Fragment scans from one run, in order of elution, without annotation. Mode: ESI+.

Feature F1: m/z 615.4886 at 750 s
MID (5-20%):
606.9484 / 59.0643
TOP (>50%):
615.4854

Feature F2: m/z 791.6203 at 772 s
LOW (<5%):
791.8275 / 791.9866
MID (5-20%):
791.6725 / 791.7043 / 792.0701
HIGH (20-50%):
791.5930 / 791.6526 / 791.5770 / 791.6645 / 791.5612
TOP (>50%):
791.6327 / 791.6089 / 791.6208 / 791.6009

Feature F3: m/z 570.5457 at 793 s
LOW (<5%):
568.7678
TOP (>50%):
570.5381 / 570.5449 / 570.5516

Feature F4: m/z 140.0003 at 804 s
MID (5-20%):
98.9881 / 54.9925 / 97.9548 / 98.0876 / 54.9862 / 99.0893
HIGH (20-50%):
139.9982
TOP (>50%):
98.9754 / 98.9782 / 98.9726

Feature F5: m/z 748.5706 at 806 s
MID (5-20%):
607.5306
HIGH (20-50%):
607.5515 / 607.5689
TOP (>50%):
748.5670

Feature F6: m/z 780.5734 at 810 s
MID (5-20%):
639.5892 / 177.1720 / 184.0645 / 647.0178 / 649.0860 / 656.8157
TOP (>50%):
780.5786

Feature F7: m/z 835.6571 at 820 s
LOW (<5%):
104.1059
TOP (>50%):
835.6633 / 835.6511

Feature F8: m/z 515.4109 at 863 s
LOW (<5%):
59.0653 / 329.1964 / 329.2528 / 513.8109
MID (5-20%):
329.2118 / 329.2169 / 143.0113 / 143.0197 / 329.2041 / 329.2246 / 457.2998
TOP (>50%):
515.4103 / 515.4039

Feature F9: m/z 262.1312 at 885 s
LOW (<5%):
84.0862 / 104.9945 / 139.0718 / 150.0246 / 158.0056 / 160.9836 / 161.9873 / 185.1220 / 201.9752 / 202.0053 / 202.0736 / 202.1660 / 202.1821 / 203.0046 / 203.0368 / 218.1433
TOP (>50%):
262.1291

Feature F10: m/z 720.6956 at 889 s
MID (5-20%):
59.0675 / 661.0546 / 676.8996 / 677.0246
HIGH (20-50%):
720.7051
TOP (>50%):
720.6899

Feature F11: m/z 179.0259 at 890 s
HIGH (20-50%):
137.9958
TOP (>50%):
138.0024 / 120.9819 / 162.0016 / 120.9695 / 120.9726 / 120.9788

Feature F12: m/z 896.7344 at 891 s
MID (5-20%):
322.2401
TOP (>50%):
896.7376 / 896.7250

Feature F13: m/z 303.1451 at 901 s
LOW (<5%):
62.9796 / 80.9494 / 215.0801 / 220.1237
TOP (>50%):
303.1472

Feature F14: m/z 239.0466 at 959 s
MID (5-20%):
162.0016 / 180.9892 / 89.0574
HIGH (20-50%):
179.0329 / 137.9975 / 138.0024 / 133.0859 / 179.0177
TOP (>50%):
239.0448 / 179.0234 / 179.0272 / 239.0492

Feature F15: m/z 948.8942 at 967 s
MID (5-20%):
948.8162 / 948.8336 / 948.9467 / 948.7682
HIGH (20-50%):
948.7117 / 948.6986 / 948.7247 / 948.9249 / 948.7421
TOP (>50%):
948.8771 / 948.8857 / 948.8683 / 948.8988 / 948.8510

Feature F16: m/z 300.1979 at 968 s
LOW (<5%):
286.8654
MID (5-20%):
133.0858 / 283.1635 / 133.0955 / 177.1114 / 242.0487
HIGH (20-50%):
283.1848
TOP (>50%):
283.1706 / 283.1777

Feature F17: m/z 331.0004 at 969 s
MID (5-20%):
176.9833 / 98.9834
HIGH (20-50%):
330.9957 / 252.9909 / 271.2607
TOP (>50%):
331.0034

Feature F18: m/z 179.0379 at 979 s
MID (5-20%):
118.9731
HIGH (20-50%):
120.9725 / 161.9961
TOP (>50%):
137.9974 / 120.9772 / 120.9819

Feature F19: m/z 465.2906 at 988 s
MID (5-20%):
448.1050 / 407.2282 / 181.0176 / 405.0812 / 405.2149 / 405.2405
TOP (>50%):
465.2968 / 465.2877

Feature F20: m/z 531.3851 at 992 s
MID (5-20%):
59.0641 / 251.1339
TOP (>50%):
531.3817 / 531.3882

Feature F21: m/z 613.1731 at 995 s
MID (5-20%):
569.2672
TOP (>50%):
613.1748

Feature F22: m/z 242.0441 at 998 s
MID (5-20%):
140.9995 / 140.9911 / 164.9988
HIGH (20-50%):
182.0322 / 181.9808 / 182.0170 / 183.9933
TOP (>50%):
242.0424 / 182.0246

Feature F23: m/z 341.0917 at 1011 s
MID (5-20%):
59.0608 / 179.0231 / 239.0794
TOP (>50%):
341.0867 / 341.0919

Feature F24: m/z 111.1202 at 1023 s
HIGH (20-50%):
55.0572 / 56.0597 / 66.0364 / 67.0588 / 68.0761 / 69.0671 / 69.9801 / 70.0451 / 70.0676 / 81.0459 / 82.9445 / 83.0630 / 83.0745 / 94.0644 / 94.0740 / 96.0674
TOP (>50%):
68.0493 / 69.0753

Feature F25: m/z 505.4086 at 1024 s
HIGH (20-50%):
496.8697 / 59.0642 / 59.0599
TOP (>50%):
505.4031

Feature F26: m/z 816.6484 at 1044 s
MID (5-20%):
816.5074 / 816.5276 / 816.5842 / 816.9880 / 816.4025 / 816.9153
HIGH (20-50%):
816.6044 / 816.5963 / 816.6972 / 816.7174
TOP (>50%):
816.6569 / 816.6367 / 816.6286 / 816.6205 / 816.6689

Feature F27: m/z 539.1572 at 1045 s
MID (5-20%):
522.1418 / 506.0954
TOP (>50%):
539.1535

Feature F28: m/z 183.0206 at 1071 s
MID (5-20%):
141.9657
HIGH (20-50%):
124.9661 / 141.9994 / 165.9910 / 165.9946 / 166.0019
TOP (>50%):
141.9943 / 183.0208 / 183.0246 / 124.9708

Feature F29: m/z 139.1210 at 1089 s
LOW (<5%):
56.0652 / 81.0767 / 83.0104 / 93.0138 / 95.0855 / 97.9896 / 111.0394 / 121.0582 / 125.1195
MID (5-20%):
97.0742 / 97.0826
TOP (>50%):
139.1218

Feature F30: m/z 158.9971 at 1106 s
MID (5-20%):
54.9893
HIGH (20-50%):
158.9982 / 158.9946
TOP (>50%):
98.9725 / 98.9753

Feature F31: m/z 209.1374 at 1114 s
HIGH (20-50%):
88.1119 / 125.0750 / 167.1123 / 151.1062 / 152.1100
TOP (>50%):
167.1178

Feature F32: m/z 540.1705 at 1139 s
MID (5-20%):
523.1348 / 523.1412 / 507.1081 / 477.8543 / 478.8246 / 523.1025
TOP (>50%):
540.1658 / 540.1724

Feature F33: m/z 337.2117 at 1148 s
MID (5-20%):
59.0696
TOP (>50%):
337.2068 / 59.0631 / 337.2146

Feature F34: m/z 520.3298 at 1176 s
MID (5-20%):
503.3002 / 476.8972
TOP (>50%):
520.3237 / 520.3334

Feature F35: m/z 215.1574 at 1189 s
HIGH (20-50%):
196.9409 / 131.0806
TOP (>50%):
173.1236 / 215.1570 / 173.1273 / 173.0901

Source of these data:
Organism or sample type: Homo sapiens
Preparation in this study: Plasma lipid extraction; UPLC (ACQUITY H-Class) coupled to TripleTOF 5600 mass spectrometer.
Sample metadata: material: plasma; clinical group: cervical intraepithelial neoplasia grade 2/3
Title: Comparable plasma lipid changes in patients with high-grade cervical intraepithelial neoplasia and patients with cervical cancer
MassIVE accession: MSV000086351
